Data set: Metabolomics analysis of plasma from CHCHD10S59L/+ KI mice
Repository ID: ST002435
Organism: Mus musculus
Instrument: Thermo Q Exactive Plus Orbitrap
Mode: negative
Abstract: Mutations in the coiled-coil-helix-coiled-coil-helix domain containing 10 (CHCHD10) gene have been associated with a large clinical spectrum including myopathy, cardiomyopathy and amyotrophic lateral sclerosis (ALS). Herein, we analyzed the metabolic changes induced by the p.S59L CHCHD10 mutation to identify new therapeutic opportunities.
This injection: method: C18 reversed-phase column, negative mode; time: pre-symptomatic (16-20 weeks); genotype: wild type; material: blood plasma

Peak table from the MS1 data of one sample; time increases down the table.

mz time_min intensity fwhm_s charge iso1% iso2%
171.946 14.01 2.4e5 4 - - -
394.892 14.01 2.0e5 5 - - -
385.315 14.01 1.9e5 3 - - -
780.827 14.01 1.9e5 2 - - -
806.217 14.01 1.8e5 4 1 67 -
389.274 14.01 1.6e5 3 - - -
367.180 14.01 1.6e5 3 - - -
520.911 14.01 1.1e6 6 1 18 -
582.882 14.01 9.1e5 5 1 10 -
588.899 14.01 6.6e5 5 1 14 -
192.928 14.01 4.2e5 21 - - -
656.886 14.01 3.9e5 6 - - -
489.363 14.01 3.5e5 7 1 44 -
439.201 14.01 1.9e5 3 - - -
464.880 14.01 1.9e5 4 - - -
453.927 14.01 1.7e5 5 - - -
447.315 14.01 1.5e5 3 - - -
650.869 14.01 5.3e5 7 1 14 -
718.857 14.01 3.8e5 6 - - -
372.902 14.01 3.1e5 9 - - -
398.887 14.01 2.2e5 4 - - -
225.062 14.01 2.0e5 7 - - -
146.938 14.01 1.6e5 5 - - -
786.845 14.01 1.6e5 7 - - -
159.946 14.02 2.1e5 6 - - -
142.928 14.02 2.0e5 6 - - -
486.400 14.02 2.0e5 3 - - -
238.932 14.02 1.8e5 27 - - -
304.914 14.02 5.5e5 25 - - -
576.865 14.02 3.5e5 6 - - -
800.396 14.02 2.3e5 5 1 48 -
243.947 14.02 2.2e5 7 - - -
146.923 14.02 1.7e5 2 - - -
136.891 14.02 1.7e5 6 - - -
449.201 14.02 1.6e5 2 - - -
514.285 14.03 6.0e5 6 1 33 -
732.409 14.03 5.9e5 5 - - -
268.869 14.03 1.7e5 6 - - -
485.397 14.03 6.1e5 3 - - -
134.894 14.03 5.5e5 6 - - -
